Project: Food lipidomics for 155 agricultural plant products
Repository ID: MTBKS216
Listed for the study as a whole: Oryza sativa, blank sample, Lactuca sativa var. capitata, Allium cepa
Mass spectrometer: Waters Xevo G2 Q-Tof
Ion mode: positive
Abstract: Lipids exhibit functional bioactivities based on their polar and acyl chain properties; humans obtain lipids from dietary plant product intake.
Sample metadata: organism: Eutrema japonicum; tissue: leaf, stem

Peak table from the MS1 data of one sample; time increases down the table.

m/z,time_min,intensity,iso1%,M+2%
734.658,8.81,2.9e2,-,-
1342.239,8.81,2.8e2,-,-
769.488,8.83,8.0e2,58,-
928.832,8.83,5.7e2,-,-
693.445,8.83,5.6e2,-,-
699.546,8.83,5.3e2,-,-
536.438,8.83,4.5e2,-,-
135.116,8.83,4.1e2,-,-
690.506,8.83,3.7e2,-,-
712.494,8.84,5.1e2,-,-
595.470,8.84,3.4e2,-,-
892.817,8.85,5.8e2,-,-
954.835,8.85,5.7e2,-,-
893.832,8.85,3.0e2,-,-
919.867,8.87,4.4e2,-,-
142.124,8.87,3.4e2,-,-
151.122,8.87,3.0e2,-,-
301.220,8.89,5.8e2,-,-
994.892,8.89,4.3e2,-,-
917.835,8.89,8.4e2,-,-
545.507,8.89,4.9e2,-,-
891.818,8.89,4.1e2,-,-
427.378,8.89,4.0e2,-,-
914.829,8.90,8.3e2,33,-
715.501,8.90,8.0e2,-,-
188.957,8.90,7.5e2,-,-
778.527,8.90,6.7e2,-,-
139.122,8.90,3.9e2,-,-
904.822,8.90,1.2e3,32,-
125.108,8.90,4.8e2,-,-
944.866,8.90,3.6e2,92,-
791.739,8.90,3.2e2,-,-
114.091,8.90,3.0e2,-,-
918.842,8.91,8.8e2,-,-
851.802,8.91,6.6e2,-,-
207.160,8.91,4.2e2,-,-
693.458,8.91,1.0e3,-,-
838.798,8.91,7.8e2,-,-
149.929,8.91,7.6e2,-,-
689.481,8.91,5.3e2,-,-
